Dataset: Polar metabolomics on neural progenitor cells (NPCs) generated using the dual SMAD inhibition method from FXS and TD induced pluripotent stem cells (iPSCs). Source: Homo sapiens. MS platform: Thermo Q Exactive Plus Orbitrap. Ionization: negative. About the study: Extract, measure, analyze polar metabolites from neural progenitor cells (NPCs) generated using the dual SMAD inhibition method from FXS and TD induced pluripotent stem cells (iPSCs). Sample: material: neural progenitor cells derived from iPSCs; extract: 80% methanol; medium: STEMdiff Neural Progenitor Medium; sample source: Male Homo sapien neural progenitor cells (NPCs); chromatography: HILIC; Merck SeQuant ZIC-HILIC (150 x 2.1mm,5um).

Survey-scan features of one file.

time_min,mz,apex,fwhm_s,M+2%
0.13,107.043,1.6e6,7,-
0.16,92.024,2.5e6,6,-
0.16,105.045,2.4e6,10,-
0.16,123.055,2.1e6,9,-
0.16,86.023,1.9e6,9,-
0.18,89.023,2.4e6,47,-
0.25,107.043,1.6e6,7,-
0.30,106.040,3.1e7,17,-
0.30,81.044,2.4e6,11,-
0.30,86.023,1.8e6,10,-
0.32,92.024,3.2e6,13,-
0.32,105.045,2.7e6,9,-
0.32,123.055,2.3e6,7,-
0.39,83.024,1.4e7,16,-
0.39,121.051,2.6e6,16,-
0.39,86.023,2.0e6,16,-
0.39,138.066,1.6e6,33,-
0.42,106.040,4.0e7,6,-
0.42,123.055,2.7e6,9,-
0.42,111.055,1.5e6,20,-
0.51,106.040,4.1e7,6,-
0.51,81.044,2.5e6,11,-
0.54,107.035,1.5e7,6,-
0.54,123.055,2.9e6,6,-
0.54,121.051,2.6e6,19,-
0.63,123.055,2.5e6,4,-
0.66,105.045,2.6e6,9,-
0.80,106.040,4.5e7,20,-
0.80,121.051,2.9e6,10,-
0.80,81.044,2.6e6,13,-
0.80,82.040,1.9e6,6,-
0.80,138.066,1.5e6,10,-
0.97,106.040,3.8e7,6,-
0.97,130.040,2.8e6,10,-
0.97,81.044,2.5e6,11,-
0.97,138.066,1.6e6,13,-
0.99,89.023,1.9e6,13,-
1.02,94.979,3.7e6,50,-
1.09,106.040,3.9e7,9,-
1.09,107.035,1.7e7,40,-
1.09,83.024,1.3e7,13,-
1.09,91.029,6.6e6,72,-
1.09,136.050,3.1e6,65,-
1.09,123.055,3.1e6,43,-
1.09,130.040,2.9e6,7,-
1.09,121.051,2.9e6,14,-
1.09,82.040,2.3e6,13,-
1.09,110.035,2.0e6,6,-
1.21,82.028,4.1e6,85,-
1.21,81.044,2.7e6,14,-
1.21,86.023,2.2e6,39,-
1.21,82.040,2.2e6,10,-
1.21,121.051,2.2e6,9,-
1.21,130.040,2.1e6,9,-
1.21,110.035,1.6e6,9,-
1.23,123.044,2.0e6,26,-
1.26,107.035,1.0e7,6,-
1.30,83.024,1.1e7,6,-
1.33,81.044,2.5e6,6,-
1.33,130.040,2.1e6,7,-
1.38,83.024,1.0e7,10,-
1.42,106.040,3.7e7,20,-
1.42,107.035,1.5e7,6,-
1.42,81.044,2.9e6,10,-
1.42,136.050,2.9e6,11,-
1.42,121.051,2.6e6,27,-
1.42,130.040,2.4e6,11,-
1.42,86.023,2.0e6,11,-
1.42,138.066,1.5e6,19,-
1.50,86.023,1.8e6,7,-
1.64,83.024,1.2e7,9,-
1.71,81.044,2.4e6,12,-
1.71,130.040,2.4e6,6,-
1.71,133.051,2.2e6,4,-
1.74,94.979,3.5e6,10,-
1.78,106.040,5.8e7,22,-
1.81,107.035,2.4e7,7,-
1.81,83.024,1.9e7,10,-
1.81,132.055,1.3e7,13,-
1.81,91.029,9.5e6,17,-
1.81,92.024,5.3e6,19,-
1.81,105.044,4.8e6,19,66
1.81,136.050,4.3e6,24,-
1.81,123.055,4.2e6,33,-
1.81,81.044,3.6e6,38,-
1.81,114.018,2.4e6,20,-
1.86,885.550,2.5e6,9,-
1.86,887.565,1.6e6,10,20
1.88,265.148,1.4e6,10,6
1.90,124.050,3.4e6,7,-
1.90,94.003,2.0e6,6,-
1.90,135.030,1.5e6,6,-
1.91,283.264,3.7e6,11,2
1.93,83.024,1.0e7,6,-
1.93,255.233,7.2e6,14,-
1.95,311.186,3.3e6,8,2
1.97,227.201,2.4e6,10,-
1.97,818.556,1.6e6,18,-
1.98,374.245,2.2e6,9,3
2.00,309.171,3.3e6,10,3
2.00,293.176,3.1e6,10,2
2.02,106.040,4.1e7,6,-
2.02,792.540,2.3e6,18,-
2.09,820.572,3.4e6,31,16
2.14,157.122,2.8e6,10,-
2.19,124.050,2.8e6,13,-
2.21,132.056,1.2e7,16,-
2.21,143.107,4.5e6,8,-
2.28,107.043,2.1e6,6,-
2.44,297.134,2.0e7,5,2
2.44,124.050,2.3e6,14,-
2.44,115.075,1.6e6,7,-
2.49,83.024,1.5e7,11,-
2.52,106.040,5.3e7,6,-
2.52,132.056,1.3e7,40,-
2.52,136.050,4.3e6,16,-
2.52,105.045,4.2e6,9,-
2.52,122.035,3.7e6,18,-
2.52,110.035,2.9e6,139,-
2.52,99.019,2.7e6,138,-
2.54,82.028,6.5e6,130,-
2.54,81.044,4.0e6,113,-
2.54,86.023,2.9e6,58,-
2.54,93.033,2.3e6,62,-
2.56,135.044,1.7e6,27,-
2.56,74.023,1.4e6,93,-
2.68,106.040,5.5e7,6,-
2.68,107.035,2.1e7,6,-
2.68,91.029,9.6e6,85,-
2.68,134.035,5.7e6,131,-
2.68,131.035,5.5e6,70,-
2.68,136.050,4.1e6,4,-
2.68,90.008,1.9e6,26,-
2.71,92.024,5.6e6,36,-
2.71,123.055,4.3e6,60,-
2.71,108.019,2.3e6,30,-
2.73,91.021,2.3e6,14,-
2.75,136.050,3.6e6,4,-
2.78,106.040,4.3e7,6,-
2.78,107.035,1.8e7,6,-
2.78,83.024,1.5e7,9,-
2.82,454.318,2.3e6,24,-
2.87,107.035,2.5e7,14,-
2.87,105.045,5.4e6,26,-
2.87,136.050,4.5e6,7,-
2.87,122.035,4.1e6,48,-
2.87,93.008,2.8e6,9,-
2.87,114.018,2.6e6,64,-
2.87,125.034,2.5e6,78,-
2.87,111.055,2.5e6,138,-
2.87,94.003,2.0e6,9,-
2.90,83.024,2.0e7,16,-
2.92,106.040,4.1e7,9,-
2.99,190.054,3.4e6,28,-
3.06,121.028,1.9e6,168,-
3.18,107.035,1.8e7,9,-
3.18,83.024,1.3e7,4,-
3.18,92.024,4.2e6,21,-
3.18,86.023,2.0e6,17,-
3.23,106.040,3.6e7,6,-
3.35,83.024,1.5e7,9,-
3.35,105.045,4.1e6,26,6
3.35,86.023,2.4e6,59,-
3.35,125.034,1.8e6,31,-
3.49,92.024,3.7e6,7,-
3.49,123.055,3.0e6,7,-
3.51,114.018,1.8e6,26,-
3.54,93.033,2.3e6,30,-
3.56,106.040,4.8e7,20,-
3.56,83.024,1.4e7,14,-
3.63,105.045,5.0e6,26,-
3.63,107.043,3.1e6,20,-
3.73,107.035,1.6e7,6,-
3.75,106.040,5.5e7,14,-
3.75,83.024,1.2e7,9,-
3.82,107.043,2.1e6,6,-
3.89,107.035,2.2e7,7,-
3.89,83.024,1.7e7,11,-
3.89,100.998,1.4e6,6,-
3.97,107.043,3.2e6,10,-
4.06,106.040,5.2e7,11,-
4.06,107.035,2.1e7,13,-
4.06,131.035,5.0e6,16,-
4.06,105.045,4.5e6,20,-
4.06,118.040,4.4e6,14,-
4.06,121.051,4.1e6,148,-
4.06,93.033,2.3e6,20,-
4.06,125.034,1.7e6,26,-
4.18,120.055,2.8e6,4,-
4.18,93.033,2.2e6,4,-
4.20,441.210,3.2e6,11,9
4.21,220.101,4.1e7,19,4
4.23,87.007,2.8e6,11,-
4.34,107.035,2.2e7,11,-
4.34,131.035,5.2e6,6,-
4.34,136.050,4.2e6,103,-
4.37,83.024,1.5e7,24,-
4.37,148.051,5.6e6,78,-
4.37,124.050,3.6e6,118,-
4.37,93.033,2.3e6,37,-
